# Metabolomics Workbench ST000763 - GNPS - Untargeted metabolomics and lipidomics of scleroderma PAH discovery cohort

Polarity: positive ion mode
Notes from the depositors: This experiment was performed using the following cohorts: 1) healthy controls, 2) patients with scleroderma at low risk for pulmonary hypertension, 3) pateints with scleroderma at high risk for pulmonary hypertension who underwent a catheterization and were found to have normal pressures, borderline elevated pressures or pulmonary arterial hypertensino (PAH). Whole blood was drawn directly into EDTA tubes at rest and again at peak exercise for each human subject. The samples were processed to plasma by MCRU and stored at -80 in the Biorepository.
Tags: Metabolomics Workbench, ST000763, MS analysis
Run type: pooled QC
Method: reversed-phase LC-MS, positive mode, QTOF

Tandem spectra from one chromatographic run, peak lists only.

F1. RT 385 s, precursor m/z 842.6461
184.074 127
784.587 999
842.636 228

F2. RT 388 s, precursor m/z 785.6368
125.000 90
184.073 999
185.076 424
783.083 121

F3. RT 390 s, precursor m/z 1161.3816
184.073 247
694.526 254
731.610 999
732.586 121
732.615 487
747.508 92
753.587 779
754.588 484
754.620 149
758.570 199
766.559 214
780.564 118
784.581 649
784.608 135
785.604 216
806.554 120
806.575 583
807.587 322

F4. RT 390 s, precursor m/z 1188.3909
184.072 154
623.508 54
747.498 53
766.566 173
767.585 93
773.577 48
782.579 104
784.588 999
785.584 343
786.593 119
788.580 65
806.570 445
807.572 468
808.582 428
809.598 63
810.627 45
811.595 55
830.568 44

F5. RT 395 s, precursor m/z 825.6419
184.073 719
185.078 104
186.076 72
742.575 295
766.522 49
766.569 58
766.594 51
767.582 999

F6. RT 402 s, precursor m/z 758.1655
184.074 999

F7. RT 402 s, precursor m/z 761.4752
125.000 79
184.073 999
185.076 416
759.160 115

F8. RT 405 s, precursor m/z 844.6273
184.073 237
761.592 147
786.603 834
844.627 999

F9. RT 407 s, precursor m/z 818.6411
184.074 691
760.589 999
810.606 64

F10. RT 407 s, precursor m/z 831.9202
184.074 966
185.082 76
648.571 675
649.519 327
744.583 139
748.597 129
772.541 80
772.560 287
772.581 176
773.503 377
786.585 185
786.613 49
786.625 73
810.607 999
811.608 872
812.588 142
812.617 142
814.623 57

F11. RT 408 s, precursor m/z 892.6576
184.074 152
506.361 87
526.326 110
652.532 110
810.587 106
832.566 66
834.605 999
874.674 89
892.670 265

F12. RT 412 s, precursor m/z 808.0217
184.074 699
185.077 144
506.359 48
625.513 65
625.542 107
652.543 41
749.521 227
749.559 44
786.609 999
787.589 427
787.622 562
788.570 117
788.607 202
788.648 60

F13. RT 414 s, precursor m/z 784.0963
184.074 999
185.075 59

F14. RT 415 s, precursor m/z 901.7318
184.074 125
786.602 999

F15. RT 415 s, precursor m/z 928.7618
184.074 140
786.608 999
868.600 212
884.612 59
928.750 487

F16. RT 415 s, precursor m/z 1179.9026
184.073 112
786.605 999
787.608 546
1179.898 42

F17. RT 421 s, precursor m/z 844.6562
184.073 126
786.604 999
844.652 290

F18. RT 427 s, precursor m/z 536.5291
252.272 30
253.276 46
254.273 25
264.271 190
265.271 327
266.278 179
282.274 51
283.291 18
506.538 60
518.511 60
518.533 61
536.536 999

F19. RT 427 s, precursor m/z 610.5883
59.063 146
312.262 101
313.269 120
337.273 64
338.281 95
339.282 121
369.350 76
573.477 60
575.497 999
593.475 75
593.509 70
610.594 813

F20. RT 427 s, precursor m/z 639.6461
88.114 448
264.268 270
510.212 24
534.521 350
534.539 234
552.539 271
622.329 159
639.642 999

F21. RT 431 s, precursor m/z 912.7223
184.075 350
579.527 56
770.603 130
812.563 67
812.606 668
812.633 397
813.558 67
813.615 999
824.635 67
825.622 97
852.611 68
895.650 94

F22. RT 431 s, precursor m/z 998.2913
223.062 20
266.996 12
281.050 71
297.084 20
324.992 11
341.019 108
355.071 235
371.102 235
415.039 10
429.088 156
445.120 120
503.109 105
519.143 43
812.611 10
947.212 13
963.248 108
963.285 13
998.293 999

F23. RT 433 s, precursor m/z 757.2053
184.070 999
393.309 214
615.559 225

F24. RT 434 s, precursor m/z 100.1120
53.042 42
55.058 999
83.087 912
100.114 919

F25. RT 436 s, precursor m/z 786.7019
125.000 55
184.073 999
185.076 289
768.647 98
784.141 47

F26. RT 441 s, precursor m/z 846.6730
184.074 134
788.620 999

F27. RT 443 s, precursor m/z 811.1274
146.981 61
184.073 999
605.550 108
627.533 360
628.538 54
751.527 578
752.530 86
774.574 67
788.621 245
793.657 44

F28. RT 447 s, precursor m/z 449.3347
59.063 175
222.016 44
410.310 221
419.310 999

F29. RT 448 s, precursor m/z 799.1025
184.074 999

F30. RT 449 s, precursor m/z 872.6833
184.073 175
814.634 999

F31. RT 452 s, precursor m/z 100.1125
55.057 999
83.088 790
100.115 932

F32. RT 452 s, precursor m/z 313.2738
81.075 35
91.055 421
121.027 51
149.023 538
205.085 252
230.149 23
239.070 54
253.221 25
257.246 46
296.195 27
313.274 999

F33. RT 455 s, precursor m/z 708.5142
439.206 54
495.269 188
551.330 237
607.392 360
663.457 669
667.237 47
708.514 999

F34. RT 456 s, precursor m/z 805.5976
143.154 927
184.072 442
185.076 75
385.273 154
386.275 188
388.300 67
421.328 52
592.605 121
621.480 117
622.492 366
622.614 535
728.457 57
746.478 307
746.543 52
746.602 999
747.615 221
788.634 72
799.682 125

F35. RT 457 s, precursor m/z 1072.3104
223.061 11
266.998 12
281.049 41
297.082 12
341.020 33
355.072 145
369.130 7
371.103 151
429.089 102
445.124 106
503.105 51
519.146 13
593.154 7
799.172 6
1021.235 15
1037.277 121
1068.837 6
1072.312 999

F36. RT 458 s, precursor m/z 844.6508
184.073 135
785.548 150
786.604 999

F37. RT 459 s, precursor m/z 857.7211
184.073 178
799.668 999

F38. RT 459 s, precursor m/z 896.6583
184.072 24
713.574 20
713.619 14
836.682 45
837.579 157
838.633 217
844.660 13
896.654 999

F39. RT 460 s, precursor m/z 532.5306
89.060 143
143.019 238
151.095 507
161.025 41
329.215 440
333.296 249
515.348 55
515.420 939
532.536 999

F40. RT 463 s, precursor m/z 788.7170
125.000 47
184.073 999
185.076 327
770.665 127
786.155 52

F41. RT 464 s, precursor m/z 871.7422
184.073 162
813.687 999
871.740 134

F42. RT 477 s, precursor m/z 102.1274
58.068 159
60.048 539
60.084 208
72.083 25
74.099 102
102.130 999

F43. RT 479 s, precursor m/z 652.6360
245.236 51
263.243 57
339.290 150
355.288 999
379.287 697
381.302 53
407.324 157
409.340 44
435.349 268
519.432 127
547.473 324
575.496 242
575.518 153
603.543 147
617.546 533
634.620 123
635.536 41
652.627 304

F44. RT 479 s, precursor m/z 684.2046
147.066 19
207.033 28
221.083 51
266.998 37
281.051 42
295.106 13
324.986 14
341.020 203
355.071 123
400.985 26
429.091 305
684.204 999

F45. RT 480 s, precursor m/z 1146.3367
221.084 10
266.997 9
281.051 29
295.108 14
297.086 12
341.011 19
355.070 116
371.103 124
429.091 97
445.118 89
503.097 9
503.111 15
519.135 27
824.672 9
889.267 11
1111.247 28
1111.293 81
1146.325 999

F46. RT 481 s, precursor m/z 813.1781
184.074 999
185.078 57
640.606 92
641.616 67
764.599 208
765.590 43
795.679 87
801.686 688
802.692 642
813.173 445

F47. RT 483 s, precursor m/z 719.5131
184.078 29
262.250 138
319.196 68
321.212 444
584.563 57
602.589 705
620.599 214
659.494 512
719.520 999

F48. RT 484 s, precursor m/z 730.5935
184.075 102
295.227 34
339.294 47
369.352 558
392.295 31
411.314 98
420.329 89
541.467 24
595.513 62
595.550 25
645.530 46
730.585 999

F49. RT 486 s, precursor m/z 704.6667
59.064 109
125.000 12
184.072 146
185.074 57
189.163 7
336.222 14
336.237 14
369.354 88
370.354 72
370.372 14
604.549 12
605.623 18
628.580 37
644.523 6
644.559 19
704.667 999

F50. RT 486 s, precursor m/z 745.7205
184.071 50
262.253 71
264.270 108
610.595 98
628.600 999
646.615 305
745.718 193

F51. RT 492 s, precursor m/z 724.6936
59.063 111
88.112 133
117.105 134
282.278 481
283.281 517
284.289 215
361.281 410
364.260 229
369.348 163
608.398 209
609.577 270
664.460 246
664.487 164
689.511 223
706.622 329
707.510 188
707.547 113
724.690 999

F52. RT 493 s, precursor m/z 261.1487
98.975 999
99.981 205
140.001 294
141.007 432
141.036 98
158.994 191
159.033 139
160.001 244
160.036 105
201.018 78
201.062 137
202.092 157
219.069 122

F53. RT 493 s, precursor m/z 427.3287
118.925 18
162.948 115
162.966 21
222.018 46
264.270 147
383.171 19
406.333 63
418.324 254
427.327 999

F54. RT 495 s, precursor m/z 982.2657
248.988 17
267.011 18
281.050 91
282.283 55
282.293 55
341.013 20
341.026 40
355.053 61
355.073 243
371.101 263
429.085 45
429.101 45
445.111 69
445.134 92
982.272 999

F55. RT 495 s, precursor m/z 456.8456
162.950 125
222.019 59
264.268 160
418.314 302
418.326 80
418.821 80
426.819 284
427.329 999
427.350 314
427.825 549
456.839 168

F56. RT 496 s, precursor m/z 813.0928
184.073 65
264.270 324
614.625 128
632.636 532
650.652 69
794.688 999

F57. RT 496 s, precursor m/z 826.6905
184.074 396
654.620 145
778.611 311
815.704 999

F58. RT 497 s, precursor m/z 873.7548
184.074 177
815.703 999
873.750 202

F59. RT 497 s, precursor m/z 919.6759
654.615 92
778.611 212
834.690 44
837.685 880
919.688 999

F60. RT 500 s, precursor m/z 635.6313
262.254 198
263.257 152
599.598 84
617.605 999
